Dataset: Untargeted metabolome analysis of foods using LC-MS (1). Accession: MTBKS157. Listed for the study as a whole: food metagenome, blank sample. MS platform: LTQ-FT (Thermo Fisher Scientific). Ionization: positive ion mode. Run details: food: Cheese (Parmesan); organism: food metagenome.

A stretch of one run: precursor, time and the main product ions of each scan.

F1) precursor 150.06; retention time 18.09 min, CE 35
103.9636 258
132.9208 999

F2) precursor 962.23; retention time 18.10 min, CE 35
846.1559 721
894.1170 505
926.0247 999
933.1435 528

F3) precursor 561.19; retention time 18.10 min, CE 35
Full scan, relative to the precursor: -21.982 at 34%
268.3044 43
340.1471 356
400.0953 43
460.3149 116
471.4302 216
489.4643 125
503.4552 171
525.0803 66
527.5319 74
543.2540 999

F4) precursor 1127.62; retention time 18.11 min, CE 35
589.7609 999
1090.7345 601

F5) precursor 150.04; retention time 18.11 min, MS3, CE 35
101.9703 26
103.9645 306
132.9365 999

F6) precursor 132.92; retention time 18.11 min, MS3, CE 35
56.7773 32
60.8957 100
74.9575 92
84.8801 232
86.9102 999
89.0532 28
90.8722 35
104.8650 661
114.7277 55

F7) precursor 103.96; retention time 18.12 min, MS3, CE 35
55.9468 999

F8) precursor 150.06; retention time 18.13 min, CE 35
103.9223 307
133.0002 999

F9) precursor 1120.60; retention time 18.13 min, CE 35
389.1904 436
412.4888 999
685.6885 267

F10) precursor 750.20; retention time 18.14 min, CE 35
216.9648 197
463.4181 687
509.6219 211
527.1605 282
634.4176 515
653.1937 999
690.1342 240
692.3071 690

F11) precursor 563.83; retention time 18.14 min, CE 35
209.9064 352
340.3634 377
342.0999 801
370.0728 916
375.2814 603
433.3107 796
491.5183 999
496.3436 579
514.9775 580
546.3570 901

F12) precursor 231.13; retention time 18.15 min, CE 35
115.8688 679
130.9108 272
140.8529 839
145.1566 252
184.9696 687
185.8916 150
189.8062 451
213.0628 305
214.1183 999
218.1714 142

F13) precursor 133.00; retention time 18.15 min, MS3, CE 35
54.8500 20
60.9043 158
74.8302 74
84.8988 309
86.9978 999
89.0560 81
104.9410 906
114.8425 29

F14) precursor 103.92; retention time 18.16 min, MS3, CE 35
55.9454 999

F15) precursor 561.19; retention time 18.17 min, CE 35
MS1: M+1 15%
297.8152 113
340.2168 999
358.1884 133
460.4272 603
471.3332 271
489.2424 583
501.3554 170
508.6607 261
525.0686 414
543.3649 763

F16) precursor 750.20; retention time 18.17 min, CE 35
428.2047 999
555.1818 261
567.1273 539
603.9997 855
619.3688 876
630.8782 936
634.5098 281
681.7547 480
704.4680 180
731.9904 536

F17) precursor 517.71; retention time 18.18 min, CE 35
177.0659 274
347.3558 328
371.1378 999
387.9033 263
391.1832 599
403.1208 903
417.3962 613
427.1850 634
441.2723 263
501.5760 455

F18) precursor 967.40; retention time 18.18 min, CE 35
931.2881 450
961.6733 408
965.8479 999

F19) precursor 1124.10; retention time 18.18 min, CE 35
767.1907 999
992.8698 495

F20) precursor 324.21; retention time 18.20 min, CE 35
212.1113 34
268.2243 999

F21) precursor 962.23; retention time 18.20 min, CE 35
667.2240 500
678.0804 241
727.8614 706
887.2902 999
888.7328 187
916.1894 496

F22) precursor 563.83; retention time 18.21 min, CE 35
342.1801 370
414.2538 389
427.2379 999
457.2897 320
462.3281 322
472.1953 565
473.8990 659
478.2922 599
518.0163 454
528.1876 386

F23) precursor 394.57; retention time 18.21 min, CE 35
261.0989 803
263.1882 523
304.1092 999
358.2412 851

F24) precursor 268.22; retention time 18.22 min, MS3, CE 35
212.1022 999

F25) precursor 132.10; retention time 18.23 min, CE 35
85.9191 999

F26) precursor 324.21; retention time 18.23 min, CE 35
212.1501 24
268.2349 999

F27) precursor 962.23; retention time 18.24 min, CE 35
845.4249 255
925.7321 999

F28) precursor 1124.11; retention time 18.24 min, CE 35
867.9326 999
878.8456 598

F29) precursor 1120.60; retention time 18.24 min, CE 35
387.9109 305
531.7297 231
544.2924 363
807.5699 518
878.2555 507
988.3328 999

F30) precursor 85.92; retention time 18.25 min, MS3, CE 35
57.7439 131
68.8868 999

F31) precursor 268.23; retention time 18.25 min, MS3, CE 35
212.0486 999
252.2369 61

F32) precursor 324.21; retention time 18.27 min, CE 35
194.9785 25
212.0363 37
268.1677 999

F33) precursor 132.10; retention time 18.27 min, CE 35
85.9088 999

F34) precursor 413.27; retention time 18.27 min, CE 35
282.3144 90
296.3398 140
301.1528 999
353.0072 57
355.1754 128
376.8604 118
395.0545 98

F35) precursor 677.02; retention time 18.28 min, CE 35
509.3124 369
517.2861 464
529.7975 891
559.3529 621
573.5993 504
618.7452 999

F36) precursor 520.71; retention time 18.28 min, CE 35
355.2634 551
372.1043 318
374.1771 439
383.2975 464
390.9633 430
405.1882 999
411.4335 337
430.3470 938
433.4695 542
462.8019 709

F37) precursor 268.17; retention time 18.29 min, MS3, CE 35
212.1585 999
252.1072 72

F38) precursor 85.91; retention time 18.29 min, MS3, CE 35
58.0505 53
68.9536 999

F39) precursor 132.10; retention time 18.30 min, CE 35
85.8719 999

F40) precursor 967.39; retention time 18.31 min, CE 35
568.2910 283
574.6703 401
790.8669 128
834.9498 354
840.4855 999
908.8030 72

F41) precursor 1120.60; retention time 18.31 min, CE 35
746.3870 749
884.9164 367
990.1931 517
1045.1410 999

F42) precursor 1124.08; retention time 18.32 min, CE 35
364.9139 999
448.7786 574
472.5052 391

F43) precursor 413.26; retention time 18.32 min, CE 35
135.1103 33
171.0760 43
188.9320 141
225.9516 62
296.9789 45
301.2198 999
310.2361 130
355.9992 61
395.1656 73
396.0546 26

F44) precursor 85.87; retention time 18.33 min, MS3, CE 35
68.8575 999

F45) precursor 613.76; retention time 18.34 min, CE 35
248.1924 188
439.4183 567
462.8071 268
476.5792 171
485.1336 180
516.0211 168
546.1105 324
550.2422 216
554.2546 999
579.4929 276

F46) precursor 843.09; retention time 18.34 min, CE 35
577.0737 999
617.1667 552
694.0310 298
697.0704 274
712.3759 451
759.9135 415
806.6035 432

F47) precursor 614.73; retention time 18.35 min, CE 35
358.4273 289
371.6672 271
376.7819 999
479.1848 911
486.3760 766
542.6029 211

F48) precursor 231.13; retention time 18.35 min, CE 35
116.0197 999
140.9339 970
168.1380 71
183.1790 44
184.8360 434
189.9475 165
203.0933 99
212.9261 344
214.0733 201
221.9941 128

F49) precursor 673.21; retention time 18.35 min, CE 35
264.0628 218
348.8336 731
378.1396 265
502.3169 618
519.1199 559
556.8836 280
574.0294 244
644.5168 999
654.1848 291
655.3087 482

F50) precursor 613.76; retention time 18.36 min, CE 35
210.8219 557
328.1096 232
369.3644 349
378.3483 239
428.2944 327
482.3973 999
485.3568 749
495.3443 739
496.1005 290
595.1124 724

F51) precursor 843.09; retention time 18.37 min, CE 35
799.1465 671
813.4533 999
824.2789 655
824.9534 242

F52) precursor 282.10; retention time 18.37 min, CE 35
101.9466 101
112.0649 62
115.9857 999
132.0366 96
152.0245 106
223.1892 88
236.2072 152
264.2299 863
265.9203 70
272.7528 302

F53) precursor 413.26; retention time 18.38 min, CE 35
177.2133 48
189.0282 56
273.3100 58
281.0189 75
297.1369 71
301.1725 999
368.7510 125
377.0851 68
395.1931 51
396.2648 95

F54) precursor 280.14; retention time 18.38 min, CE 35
149.9203 33
151.0049 43
221.1365 23
234.1195 45
244.2023 24
262.1258 999

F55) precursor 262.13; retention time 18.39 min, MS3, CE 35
117.9556 30
130.1288 24
196.0767 150
214.0019 49
216.1292 249
234.0877 611
244.1656 999

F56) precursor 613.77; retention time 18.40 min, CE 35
382.0886 246
419.3812 594
425.9358 916
470.0445 885
474.0498 265
496.7533 999
546.7565 514
552.8967 220
567.3972 865
597.4603 355

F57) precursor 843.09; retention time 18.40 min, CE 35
467.3796 131
547.4524 227
662.4271 255
697.0587 176
798.7652 87
824.8143 999

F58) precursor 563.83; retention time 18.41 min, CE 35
376.2594 944
388.0131 334
402.2568 414
413.9677 493
451.4238 999
474.3971 451
490.5645 353
504.2595 357
527.0041 572
528.0582 381

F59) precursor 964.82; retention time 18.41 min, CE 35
451.9170 331
717.1735 999

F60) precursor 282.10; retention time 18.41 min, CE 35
116.0084 999
124.9902 24
129.8265 34
135.9312 60
153.0393 113
218.1383 21
240.2749 69
262.8734 38
264.0083 362
266.1133 55
